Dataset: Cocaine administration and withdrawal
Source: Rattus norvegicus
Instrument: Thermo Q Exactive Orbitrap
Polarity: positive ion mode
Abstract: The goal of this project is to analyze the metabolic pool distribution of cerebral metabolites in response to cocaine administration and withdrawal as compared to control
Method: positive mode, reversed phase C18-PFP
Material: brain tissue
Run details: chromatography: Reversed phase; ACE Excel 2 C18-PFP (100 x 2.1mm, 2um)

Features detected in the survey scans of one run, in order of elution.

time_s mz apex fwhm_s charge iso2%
210 383.9 1.6e5 2 1 -
210 596.1 1.5e5 2 - -
210 378.3 1.4e5 2 - -
210 270.0 1.3e5 2 - -
210 376.6 9.4e4 2 - -
210 602.9 8.3e4 2 - -
210 379.2 7.5e4 2 - -
210 632.8 7.0e4 3 1 -
210 446.9 6.7e4 4 - -
210 313.0 6.5e4 2 - -
210 424.2 6.4e4 3 - -
210 682.5 5.3e4 2 - -
210 426.2 4.6e4 3 - -
210 829.8 4.6e4 2 1 -
210 467.9 4.4e4 2 - -
210 772.1 4.2e4 3 - -
210 240.2 4.0e4 3 - -
210 238.2 3.4e4 2 - -
210 687.6 3.4e4 2 - -
210 609.5 3.3e4 2 - -
210 788.0 3.2e4 2 - -
210 708.5 1.5e5 4 - -
210 377.2 1.3e5 3 - -
210 134.2 1.2e5 3 - -
210 314.9 9.7e4 3 - -
210 133.2 8.6e4 4 - -
210 579.0 8.5e4 3 - -
210 359.3 7.8e4 3 - -
210 359.7 7.6e4 4 - -
210 603.9 7.5e4 3 - -
210 785.0 6.9e4 2 - -
210 255.1 6.7e4 2 - -
210 605.8 6.3e4 3 - -
210 415.1 5.9e4 3 - -
210 241.0 5.4e4 3 - -
210 330.9 4.7e4 4 - -
210 417.2 4.7e4 3 - -
210 690.5 4.6e4 4 - -
210 396.3 4.5e4 4 - -
210 610.3 4.1e4 3 - -
210 271.1 4.1e4 3 - -
210 375.5 4.0e4 2 - -
210 823.4 3.9e4 3 - -
210 821.5 3.9e4 2 - -
210 827.8 3.7e4 2 - -
210 450.8 3.5e4 5 - -
210 734.4 3.3e4 4 - -
211 593.9 1.4e5 4 - -
211 179.2 1.3e5 2 - -
211 136.2 1.2e5 3 - -
211 448.9 1.2e5 4 - -
211 423.2 9.2e4 3 - -
211 202.1 8.9e4 4 - -
211 250.1 8.6e4 2 - -
211 448.0 8.4e4 4 - -
211 311.9 7.2e4 3 - -
211 592.9 7.0e4 3 - -
211 736.5 6.0e4 4 - -
211 445.0 5.6e4 4 - -
211 709.1 4.7e4 5 1 -
211 803.0 4.6e4 4 - -
211 536.9 4.5e4 2 - -
211 669.5 4.0e4 2 - -
211 654.4 3.8e4 5 1 -
211 771.6 3.7e4 6 - -
211 445.9 1.1e5 4 - -
211 924.8 5.4e4 4 - -
211 215.1 5.0e4 3 - -
211 314.0 4.4e4 5 - -
211 117.2 4.1e4 5 - -
211 329.9 4.0e4 4 - -
211 752.2 3.9e4 7 - -
211 563.2 3.6e4 3 - -
211 668.6 3.4e4 2 - -
211 319.2 3.3e4 2 - -
212 214.0 4.9e4 4 - -
212 289.1 4.4e4 3 - -
212 884.6 4.1e4 3 - -
212 881.5 3.6e4 2 - -
212 939.1 4.5e4 2 - -
212 260.1 8.5e4 2 - -
212 850.9 6.2e4 5 - -
212 686.0 4.0e4 2 - -
212 988.1 3.4e4 3 1 -
213 349.0 7.6e4 2 1 -
213 696.4 7.4e4 2 1 -
213 859.8 4.1e4 2 - -
213 817.7 3.9e4 6 1 -
213 946.3 3.8e4 4 - -
213 945.6 3.2e4 5 - -
214 895.7 4.1e4 2 1 -
214 390.4 9.3e4 2 1 17
214 218.1 7.3e4 6 - -
214 902.3 4.9e4 3 1 -
214 301.2 3.7e4 16 - -
214 399.3 3.5e4 2 1 -
214 973.2 3.4e4 2 - -
214 389.3 1.4e5 2 - -
214 261.2 3.6e4 3 - -
214 979.9 3.4e4 2 - -
